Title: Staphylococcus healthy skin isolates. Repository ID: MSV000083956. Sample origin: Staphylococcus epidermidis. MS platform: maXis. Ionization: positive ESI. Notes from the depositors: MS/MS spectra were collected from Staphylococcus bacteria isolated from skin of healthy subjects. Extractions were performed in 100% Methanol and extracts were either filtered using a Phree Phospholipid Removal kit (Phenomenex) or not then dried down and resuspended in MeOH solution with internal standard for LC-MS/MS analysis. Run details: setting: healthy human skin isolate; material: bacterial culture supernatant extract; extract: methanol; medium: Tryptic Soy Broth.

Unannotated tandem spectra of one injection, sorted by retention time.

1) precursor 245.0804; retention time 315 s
strong (>30%): 245.0833
medium (5-30%): 124.0867 181.0969 145.0704

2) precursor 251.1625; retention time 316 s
strong (>30%): 195.1034 123.0750 209.1439 191.0149 139.0414 153.0841 195.0854

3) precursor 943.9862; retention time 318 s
strong (>30%): 943.9823
medium (5-30%): 372.3972 177.0370 211.1421 361.1767 460.6702 444.7153 497.7744 420.2401 333.1322 665.9903 614.0927 229.1652 531.4905 273.1210 580.8776 853.4291 404.7622 669.3885 732.1463 471.1789 291.1647

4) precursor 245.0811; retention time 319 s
strong (>30%): 245.0805 120.0804

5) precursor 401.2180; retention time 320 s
strong (>30%): 229.1545 335.1573 183.1383 268.0705 230.1597
medium (5-30%): 329.1163 302.1780 336.1733 299.1422 201.0441 362.1164 301.1813 132.1082 366.7584 363.1458 219.1123 182.1519 317.1059 309.1292 166.1158 250.2623 376.3564

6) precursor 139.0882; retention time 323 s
strong (>30%): 139.0873 121.0801
medium (5-30%): 94.0637 98.9880 128.9745

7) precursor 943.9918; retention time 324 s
strong (>30%): 943.9868
medium (5-30%): 444.0084 799.3950 444.2156 413.2012 475.2728 237.1291 576.8419 163.0686 538.9674 440.2633 685.0760 481.2973 688.9100 884.8435 919.1166 435.2141 902.9747 433.9948 826.8624 942.3494 196.1468

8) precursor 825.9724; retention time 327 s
strong (>30%): 825.9621
medium (5-30%): 581.8967 246.9226 337.9477 322.9298 778.9964 254.9303 396.7314 442.0070 251.0247 476.6848 337.8434 81.0968 306.8678 358.8936 541.8632 567.9540 693.9390 337.2266 342.1784 500.6068 694.3041

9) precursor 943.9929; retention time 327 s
strong (>30%): 302.8388 596.5497 394.0447 233.0625 261.1674 330.7936 272.1472 607.1293 652.8256 864.3327 354.7658 596.8220 606.2557 847.3619 357.1504 464.7808 697.1299 883.0670 441.3604 634.3466 914.3550 428.0994

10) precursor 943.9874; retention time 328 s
strong (>30%): 943.9783
medium (5-30%): 159.0967 365.7672 295.1048 284.1355 315.1302 446.1422 747.0466 353.2290 620.1031 678.7516 240.1115 432.8657 256.1183 801.6763 479.0269 506.7874 825.4254 544.1965 567.2469 805.8123 814.3815

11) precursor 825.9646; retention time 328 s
strong (>30%): 825.9622
medium (5-30%): 245.9007 186.0733 186.1325 167.0328 359.9141 501.9450 377.9109 340.8564 102.0328 271.9467 449.9048 545.9511 212.9352 412.9637 453.9390 512.9645 324.2584 515.2529 636.8832 770.3689 472.8987

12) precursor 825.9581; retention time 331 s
strong (>30%): 825.9656
medium (5-30%): 263.9015 693.9597 245.8913 337.9018 219.0829 631.2739 582.9308 212.9421 272.9414 286.9001 319.9414 686.9575 162.9551 201.1123 363.1838 355.9196 496.3803 247.8681 451.9614 679.3455 381.4604

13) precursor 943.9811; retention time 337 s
strong (>30%): 943.9946
medium (5-30%): 432.0052 304.0284 695.1392 812.2427 520.1949 514.6852 902.0529 164.9370 243.1458 504.9776 541.8087 637.0258 731.3396 680.0296 669.7636 922.0329 817.1013 614.2958 511.1565 714.0336 424.2463

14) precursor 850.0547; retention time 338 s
strong (>30%): 807.9977 850.0464 543.9689
medium (5-30%): 645.0347 471.9586 408.8862 454.9330 319.9350 451.9766 452.8661 640.1054 592.3034 348.9587 811.0959 133.0582 431.9388 391.9161 828.9965 481.9633 808.9511 339.9420 450.8115

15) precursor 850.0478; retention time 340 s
strong (>30%): 808.0003 850.0571
medium (5-30%): 808.9982 675.9903 644.0026 672.2365 267.9417 832.0833 809.9914 233.1366 615.5988 807.8712 341.9260 583.9782 635.9543 161.0338 606.2983 236.9709 847.9604 261.9684 361.1983 380.0011

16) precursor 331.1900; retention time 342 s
strong (>30%): 331.1861
medium (5-30%): 329.1965 276.1668 160.1183 183.1525 157.0189 281.1984 307.1120 296.2648 116.0646 194.9267 215.1325

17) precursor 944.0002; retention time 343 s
strong (>30%): 219.1125 575.1442 329.1629 303.1607 797.9323 344.1517 260.9892 282.7902 758.9366 233.1291 240.1478 540.0341 730.3812 385.2345 654.9764 295.1707 726.9745 680.5665 917.0507 281.1557 437.0143 551.0112

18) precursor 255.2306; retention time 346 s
strong (>30%): 237.2206 219.2144
medium (5-30%): 220.2168 125.0910 149.1364 238.2192 98.0727 153.1611 163.1520 144.1418 101.0584 181.1619 171.1166 235.0368 185.1344 213.2143 209.1816 153.1192

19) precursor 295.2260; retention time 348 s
strong (>30%): 221.1147 129.0875 293.2094

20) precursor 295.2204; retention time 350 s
strong (>30%): 293.2171 254.1486 121.1031 235.1084 293.1640
medium (5-30%): 221.7485 221.9384

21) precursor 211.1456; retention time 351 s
strong (>30%): 211.1468
medium (5-30%): 168.0672 167.0262 194.0976

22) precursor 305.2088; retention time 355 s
strong (>30%): 305.2060
medium (5-30%): 188.0454 303.0856 94.0380 179.1020

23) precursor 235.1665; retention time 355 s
strong (>30%): 235.1691
medium (5-30%): 179.1014

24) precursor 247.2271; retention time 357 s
strong (>30%): 193.1283

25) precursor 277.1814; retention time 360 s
strong (>30%): 221.1235 277.1842 165.0578
medium (5-30%): 161.1013 203.0981 175.1100 257.0736 221.0818 189.1663 137.0591 158.9820 231.0978 258.1211 114.0885 204.0998 179.1064 222.1210 165.1248 225.1054

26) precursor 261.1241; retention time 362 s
strong (>30%): 261.1202
medium (5-30%): 219.1095 178.0108 184.1106 259.1292 237.1277

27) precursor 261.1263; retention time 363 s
strong (>30%): 261.1269
medium (5-30%): 136.0741 203.0310
weak (<5%): 161.1002

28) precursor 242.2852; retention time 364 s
strong (>30%): 242.2844
medium (5-30%): 145.1218

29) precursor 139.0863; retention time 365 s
strong (>30%): 139.0887
medium (5-30%): 80.9503 109.0677

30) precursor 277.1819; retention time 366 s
strong (>30%): 277.1841 235.1693 221.1208
medium (5-30%): 184.1239 177.0928 219.1080 183.1283 186.0880 161.1039 231.1733 163.0832 236.1743 80.9491
weak (<5%): 201.1237 165.0531 275.1367 261.1650
